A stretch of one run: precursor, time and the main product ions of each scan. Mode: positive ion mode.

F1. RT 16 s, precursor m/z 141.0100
very strong, 60-100%: m/z 117.9904 136.0010
strong, 25-60%: m/z 100.0243 58.9538 128.0192
medium, 5-25%: m/z 105.0033 118.0348 99.9798 118.9913 137.0019 86.9927 82.0139
weak, 0-5%: m/z 82.9450 80.9480 119.0189 123.0138 110.0086 116.9718 68.9824 76.9639 59.9545 113.9637 101.0250 94.9743 141.0065 112.9668

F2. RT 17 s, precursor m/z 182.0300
very strong, 60-100%: m/z 117.9904 136.0011
medium, 5-25%: m/z 128.0192 161.0520 159.0161 113.9637 141.0064 157.0043 138.9933 99.9798 112.9667 58.9538 163.0491 118.9912 137.0021 131.9743
weak, 0-5%: m/z 84.9598 179.0625 146.0301 162.0531 118.0461 100.0243 122.8740 119.0301 158.0051 110.0087 120.0438 180.0638 158.9729 159.9691 141.9211 130.9764 159.9316 121.0276 141.9584 139.9949

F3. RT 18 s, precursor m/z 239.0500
very strong, 60-100%: m/z 161.0520 84.9598
strong, 25-60%: m/z 197.0287 179.0181 179.0625 216.9009 234.9612
medium, 5-25%: m/z 224.9323 216.9508 155.0068 234.9114 136.9963 210.9521 102.9702 143.0412 215.9049 162.0530 214.9032 128.0193 192.9848 200.9229
weak, 0-5%: m/z 118.0462 206.9219 198.0296 180.0198 206.9661 198.8902 225.9349 201.9241 188.9558 202.9203 120.9807 233.9149 232.9140 89.0598 219.9344

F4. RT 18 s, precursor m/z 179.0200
very strong, 60-100%: m/z 161.0519 84.9598 155.9335 155.0066 136.9962
strong, 25-60%: m/z 118.0465
medium, 5-25%: m/z 119.0303 137.9226 73.0287 156.0079 102.9702 161.0123 56.9652 179.0222 137.9978 157.0182 100.0241 120.8781 128.0191 74.9311 96.8964 137.9707 101.9499 133.0170 137.0403 151.0277 173.9448 162.0540 132.9034 118.9676 120.9811 157.0045 136.0572 119.9607 138.9938 162.0367

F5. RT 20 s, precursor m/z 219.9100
very strong, 60-100%: m/z 84.9598 172.9427
strong, 25-60%: m/z 190.9532 214.9028
medium, 5-25%: m/z 102.9701 56.9653 154.9323 195.9589 175.1151 120.9807 74.9312 213.9692 196.9699 180.9320
weak, 0-5%: m/z 214.9796 193.0383 132.9031 87.0440 190.9886 134.9969 149.0129 145.0176 69.0701 179.9796 88.9527 90.9767 197.9923 191.0226 163.0268

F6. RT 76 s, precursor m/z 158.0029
very strong, 60-100%: m/z 125.0026
strong, 25-60%: m/z 128.9508 55.9349 106.9920 97.0077 146.9614
medium, 5-25%: m/z 135.9455 153.9561 74.9312 90.9477 125.9611 88.9685 107.9504 76.9282 72.9375 114.9717 78.9972
weak, 0-5%: m/z 73.9452 108.9585 111.9683 70.9583 89.9398 53.9395 105.9350 158.0030 113.9638 133.9678 126.9554 148.0186

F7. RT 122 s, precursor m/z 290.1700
very strong, 60-100%: m/z 272.1642
strong, 25-60%: m/z 254.1543
medium, 5-25%: m/z 178.1221 248.1274 134.0600 58.0657 80.9479
weak, 0-5%: m/z 200.1080 138.0916 234.1120 230.1184 273.1685 137.0838 79.9494 50.0486

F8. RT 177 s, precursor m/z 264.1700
very strong, 60-100%: m/z 246.1279
medium, 5-25%: m/z 222.1492 178.1228 247.1311 246.1492
weak, 0-5%: m/z 192.1385 164.1075 160.1125 162.0912 249.1534 234.0913 208.1335 122.0971 231.1041 228.1386 206.1538 164.1433 166.0862 218.1182 240.9093

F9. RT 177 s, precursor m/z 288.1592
very strong, 60-100%: m/z 270.1490 288.1564 246.1491 228.1386 242.1543
strong, 25-60%: m/z 95.0857 200.1073 200.1434
medium, 5-25%: m/z 160.0758 214.1232 148.0759 252.1389 81.0701 232.1338 162.0916 174.0914 229.1422 247.1519 146.0604 256.1334 186.0916 271.1523 224.1435 201.1103 242.9058 218.1175 214.1589 172.0758 212.1066
weak, 0-5%: m/z 106.0863 201.1474 269.1365 226.1592 245.1384 270.1810 186.1274

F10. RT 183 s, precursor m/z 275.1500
very strong, 60-100%: m/z 258.1272
medium, 5-25%: m/z 234.1490 260.1307 258.1501 256.1346 230.1545 190.1230 228.1390 257.1365 242.1175 247.0992 216.1379 246.1159 218.1543 204.1385 256.1693 214.1223
weak, 0-5%: m/z 240.1387

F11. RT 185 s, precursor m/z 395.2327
very strong, 60-100%: m/z 395.2361
medium, 5-25%: m/z 377.2263
weak, 0-5%: m/z 363.2113 376.2264 378.2427 349.2326 69.0705 350.1760 174.0926 102.9127 77.0573 364.1544 63.9250

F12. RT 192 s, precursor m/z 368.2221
very strong, 60-100%: m/z 368.2186
strong, 25-60%: m/z 350.2113
medium, 5-25%: m/z 188.1069 322.2169 336.1949 335.2612 280.1321 198.0916 350.2490 202.1223 95.0856 308.2009 187.0987 350.1760
weak, 0-5%: m/z 337.2027 332.1637 336.2316 186.0916 80.9481 240.1377 318.1836 109.1013 201.1151 332.2006 135.1170 240.1019 172.0757 107.0856 226.0874 276.1368 184.0756 320.1633 176.1074 308.1655 326.0703 336.1569

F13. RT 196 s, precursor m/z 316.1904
very strong, 60-100%: m/z 214.1590 228.1387 274.1799 260.1644 298.1823 214.1234 228.1742
strong, 25-60%: m/z 254.1539 272.1643 229.1419 256.1697
medium, 5-25%: m/z 270.1852 280.1695 200.1070 215.1265 172.1121 242.1542 186.1277 252.1745 188.1070 186.0917 174.0913 200.1433 288.1953 210.1277 215.1624 275.1835 122.0966 95.0857 246.1488 230.1545 270.1496 160.0755 261.1674 226.1586 148.0759

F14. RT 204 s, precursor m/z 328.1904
very strong, 60-100%: m/z 310.1817 286.1799 242.1540 101.0710 282.1848 240.1384
strong, 25-60%: m/z 268.1693 228.1382 240.1749 214.1227
medium, 5-25%: m/z 241.1417 284.1650 282.1489 59.0608 292.1685 174.0916 264.1387 300.1950 254.1534 95.0856 145.1014 148.0757 200.1076 186.1276 158.0965 272.1648 119.0496 264.1714 311.1850 226.1231 287.1829 184.0750 172.1118 160.0757 186.0919 283.1511

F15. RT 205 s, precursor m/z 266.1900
very strong, 60-100%: m/z 266.1903
weak, 0-5%: m/z 248.1081 251.0932 105.0702 251.1308 237.1134 224.1434 106.0733 248.1430 238.1226

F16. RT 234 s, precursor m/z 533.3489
very strong, 60-100%: m/z 267.1777 279.1776
strong, 25-60%: m/z 255.1780
medium, 5-25%: m/z 268.1812 280.1819 254.1540 291.1781
weak, 0-5%: m/z 256.1829 217.1955 277.1621 269.1955 243.1779 265.1627 95.0855 109.1012 121.1012 278.1667 238.1228 242.1544 263.1469 266.1606 81.0710 123.1178

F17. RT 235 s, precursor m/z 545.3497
very strong, 60-100%: m/z 279.1776 267.1776
medium, 5-25%: m/z 291.1778 255.1780 280.1813 277.1620 268.1816
weak, 0-5%: m/z 243.1776 289.1614 278.1657 269.1961 290.1607 256.1839 292.1807 254.1537 281.1926 95.0852 266.1558 217.1957 119.0853 303.1780 272.1432 229.1952 109.1007 238.1221 159.1166 135.1167 174.0913 121.1009 275.1469

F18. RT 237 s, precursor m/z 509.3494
very strong, 60-100%: m/z 255.1778
strong, 25-60%: m/z 267.1776
medium, 5-25%: m/z 243.1781 242.1542 254.1541 279.1773 256.1815
weak, 0-5%: m/z 109.1013 268.1812 123.1169 95.0854 250.1233 81.0701 231.1784 243.1571 135.1169 121.1016 217.1957 205.1956 230.1544 77.0063 149.1328 266.1537 244.1801

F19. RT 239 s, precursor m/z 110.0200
very strong, 60-100%: m/z 87.0042
medium, 5-25%: m/z 96.0094 77.9989 88.0042
weak, 0-5%: m/z 86.0065 97.0096 72.9373 90.9477 79.0181 56.9653 88.0231

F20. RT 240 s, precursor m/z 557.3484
very strong, 60-100%: m/z 279.1776 291.1772
strong, 25-60%: m/z 289.1613 267.1776
medium, 5-25%: m/z 255.1779 269.1933 303.1773 243.1779 277.1618 280.1806 256.1814 290.1631 119.0856 257.1944
weak, 0-5%: m/z 301.1595 160.0758 292.1812 281.1937 244.1830 315.1773 95.0855 268.1783 278.1636 270.1956 314.2095 133.1013 145.1013 123.1169 272.1424 254.1536 437.1938 109.1012 81.0699 149.1322 159.1167 245.1729

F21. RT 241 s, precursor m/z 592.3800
very strong, 60-100%: m/z 269.1934
strong, 25-60%: m/z 279.1775 267.1776
medium, 5-25%: m/z 291.1776 282.1847 324.1946 268.1677 270.1978 281.1948 255.1778 316.3211 257.1946 280.1816 254.1539 326.2114 303.1765 325.1618 336.1936
weak, 0-5%: m/z 256.1816 109.1013 294.1849 313.1610 296.2000 271.1906 315.1783 123.1169 301.1611 314.2115 283.1890 284.2015 240.1393 289.1618 81.0702 277.1610 95.0857 252.1386

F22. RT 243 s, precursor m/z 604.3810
very strong, 60-100%: m/z 269.1935
strong, 25-60%: m/z 279.1777 281.1942 291.1776 336.1942
medium, 5-25%: m/z 294.1847 267.1782 280.1699 303.1776 257.1938 255.1777 337.1055 348.1947 282.1895 293.1947 270.1978 326.2104 268.1803
weak, 0-5%: m/z 316.3214 277.1618 289.1616 266.1535 338.2101 292.1797 324.1943 109.1011 95.0855 284.2013 308.2004 325.1632 123.1167 337.1984 296.1992 295.1888 278.1638 315.1778

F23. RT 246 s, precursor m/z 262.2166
very strong, 60-100%: m/z 262.2164
weak, 0-5%: m/z 247.0991 234.0914 233.0835 220.0765 217.1951 203.1796 244.1103

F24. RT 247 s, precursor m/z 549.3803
very strong, 60-100%: m/z 281.1932
strong, 25-60%: m/z 269.1934
medium, 5-25%: m/z 293.1932 282.1967 270.1975
weak, 0-5%: m/z 257.1935 279.1778 268.1687 295.2092 280.1807 272.2946 294.1971 109.1012 231.2108 95.0856 256.1688 123.1168 291.1771 267.1787 81.0700 271.1859 292.1810 135.1173 283.1852 121.1011 149.1327

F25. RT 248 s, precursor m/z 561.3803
very strong, 60-100%: m/z 281.1933 293.1933
strong, 25-60%: m/z 269.1935
medium, 5-25%: m/z 282.1971 294.1968 305.1935 295.2099 291.1773
weak, 0-5%: m/z 279.1780 268.1693 270.1975 292.1811 280.1718 257.1935 267.1785 231.2108 109.1013 95.0856 123.1169 284.1998 135.1175 121.1013 283.2095 304.1796 252.1383 303.1768 277.1622 119.0850 272.2943 147.1167 271.1902

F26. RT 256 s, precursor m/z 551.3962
very strong, 60-100%: m/z 283.2092 269.1935
medium, 5-25%: m/z 295.2094 281.1933 271.2102 270.1978 284.2126 282.1966 293.1933 257.1935 268.1696 294.1963
weak, 0-5%: m/z 109.1012 123.1168 95.0844 307.2100 81.0691 137.1327 296.2127 77.0056 135.1169 97.1000 149.1328 163.1485 219.2103 83.0846 306.1970 305.1917 121.1012 258.1978 272.2122 107.0844

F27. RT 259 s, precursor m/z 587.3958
very strong, 60-100%: m/z 295.2090 293.1930 305.1927
strong, 25-60%: m/z 283.2094 307.2090
medium, 5-25%: m/z 281.1933 317.1932 294.1956 306.1959 296.2124 319.2108 271.2093 282.1889 269.1942 291.1768
weak, 0-5%: m/z 257.1930 318.1939 308.2115 95.0856 303.1775 284.2130 109.1012 123.1168 292.1805 304.1784 329.1934 245.2263 298.2162 174.0919 243.2107 81.0700 320.2022 135.1169 119.0856 330.3008 274.2165

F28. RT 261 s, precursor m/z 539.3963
very strong, 60-100%: m/z 295.2089
strong, 25-60%: m/z 283.2092 271.2092 269.1934
medium, 5-25%: m/z 245.1943 257.1935 296.2124 294.1962 281.1934 293.1931 270.1973
weak, 0-5%: m/z 109.1013 284.2121 282.1939 123.1169 95.0868 81.0712 137.1325 97.1024 77.0069 135.1169 245.2269 149.1326 83.0868 246.1960 272.2150 121.1010 259.2117 258.1970 69.0713 111.1181 163.1496 268.1710 91.0225 177.1652 151.1496

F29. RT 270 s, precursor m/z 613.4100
very strong, 60-100%: m/z 307.2086 319.2088
strong, 25-60%: m/z 295.2088 317.1927
medium, 5-25%: m/z 331.2093 297.2247 283.2086 271.2087 308.2115 343.2102 320.2117 318.1952 305.1931 309.2262 296.2102 306.1917 259.2087
weak, 0-5%: m/z 329.1899 294.1860 298.2263 330.1979 284.2127 160.0756 95.0855 321.2246 123.1169 332.2057 315.1774 109.1013 174.0913 83.0493 324.2323 257.2262 323.1868 163.1116 159.1169

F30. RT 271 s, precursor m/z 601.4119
very strong, 60-100%: m/z 307.2087 295.2089 319.2088
strong, 25-60%: m/z 305.1926
medium, 5-25%: m/z 297.2242 283.2091 331.2094 308.2121 296.2117 271.2087 306.1925 294.1841 320.2112 317.1929 309.2253
weak, 0-5%: m/z 343.2104 318.1965 282.1852 293.1934 109.1013 298.2271 95.0855 284.2126 257.2276 259.2085 303.1762 135.1174 332.2096 149.1331 312.2316 160.0763 245.2269 137.1331 81.0704 174.0917 330.1961

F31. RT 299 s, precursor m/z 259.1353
very strong, 60-100%: m/z 259.1353
medium, 5-25%: m/z 245.1197 244.1118
weak, 0-5%: m/z 231.1043

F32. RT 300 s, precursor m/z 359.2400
very strong, 60-100%: m/z 359.2420
medium, 5-25%: m/z 340.2086 340.2659 95.0855 185.1326 174.0915
weak, 0-5%: m/z 81.0701 157.1012 341.2072 199.1483 171.1169 160.0758 145.1010 69.0702 59.0608 316.2633 300.2330 159.1169 109.1014 341.2673 260.2012 216.1388 119.0858 105.0700 230.1542 162.0911 143.0854 188.1069 342.2241 202.1224 57.0703 131.0858 286.2158 218.1534 83.0858 318.2771

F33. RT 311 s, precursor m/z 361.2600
very strong, 60-100%: m/z 361.2576
medium, 5-25%: m/z 174.0914 119.0856 160.0758
weak, 0-5%: m/z 95.0855 159.1171 145.1011 109.1013 173.1326 311.2727 133.1014 321.2222 254.1544 81.0700 105.0700 187.1482 188.1075 342.2210 131.0858 69.0702 268.1693 201.1640 123.1170 146.0600 121.1012 97.1013 175.1482 161.1327 77.0057 147.1168 215.1797 202.1225 214.1225 83.0856 163.1481 107.0856

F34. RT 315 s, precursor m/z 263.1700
very strong, 60-100%: m/z 263.1667
strong, 25-60%: m/z 248.1433
medium, 5-25%: m/z 235.1355 234.1277 249.1496
weak, 0-5%: m/z 208.1122 221.1202 222.1279 233.1198 194.0967 236.1416 220.1113 219.1035

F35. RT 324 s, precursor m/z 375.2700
very strong, 60-100%: m/z 375.2735
medium, 5-25%: m/z 160.0759 174.0917
weak, 0-5%: m/z 109.1012 95.0856 188.1066 268.1699 119.0855 69.0702 159.1171 173.1328 81.0702 335.2388 59.0609 325.2887 254.1538 356.2360 105.0701 123.1166 145.1011 121.1008 214.1222 133.1010 172.0761 282.1870 83.0858 201.1645 176.1077 149.1331 202.1237 163.1486 162.0918 107.0858 215.1807 228.1400 147.1174

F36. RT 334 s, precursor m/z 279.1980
very strong, 60-100%: m/z 279.2000
strong, 25-60%: m/z 222.1281 236.1434 250.1589 208.1124
medium, 5-25%: m/z 264.1749 80.9481 149.0237 196.1125 223.1343 210.1278 209.1195 184.8895 237.1481 224.1434 182.0965 251.1672 194.0969
weak, 0-5%: m/z 263.1635 238.1597 195.1040 57.0704 265.1784 240.7279 267.1864 219.0574 172.8166 95.0860 150.0117

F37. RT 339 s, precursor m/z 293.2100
very strong, 60-100%: m/z 250.1592 264.1746 236.1436
strong, 25-60%: m/z 278.1902 222.1280
medium, 5-25%: m/z 237.1503 208.1121 251.1649 196.1125 265.1791 223.1356 210.1278 224.1443 238.1594
weak, 0-5%: m/z 209.1191 182.0969 184.1128 195.1047 194.0971 235.1337 279.1950 252.1749 277.1801 263.1654 249.1512 81.0704

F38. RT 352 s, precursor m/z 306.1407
very strong, 60-100%: m/z 306.1392
medium, 5-25%: m/z 80.9480
weak, 0-5%: m/z 222.1283 290.1909 236.1443 262.1586 291.1152 291.1939 292.2052 264.1747 278.1909 208.1120 276.1757 210.1278 91.0542 248.1451 223.1349 138.9070 249.1476 277.1800 71.0861

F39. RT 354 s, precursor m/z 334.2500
very strong, 60-100%: m/z 334.2505
strong, 25-60%: m/z 318.2214 304.2051 290.1902
medium, 5-25%: m/z 305.2086 319.2251 291.1940 262.1595 276.1748 277.1786 222.1283 263.1630 208.1120 236.1441 248.1431
weak, 0-5%: m/z 292.2047 249.1471 234.1281 250.1589 235.1314 318.2564 320.2350 237.1496 238.1592 275.1661 247.1344 95.0852 224.1427 306.2198 261.1488 264.1737 278.1888 109.1020 194.0969 81.0700 83.0855

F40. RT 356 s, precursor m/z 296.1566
very strong, 60-100%: m/z 296.1561
medium, 5-25%: m/z 281.1324
weak, 0-5%: m/z 80.9482 266.1097 282.1324 107.0859 267.1176 150.0558 123.1165 267.0499 181.1803 216.2606 97.1161 69.0702

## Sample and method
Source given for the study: environmental samples
Mass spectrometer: Q Exactive
Preparation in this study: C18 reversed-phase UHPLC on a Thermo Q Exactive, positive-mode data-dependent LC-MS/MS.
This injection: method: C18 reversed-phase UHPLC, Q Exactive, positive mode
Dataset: EMP 500 Metabolomics
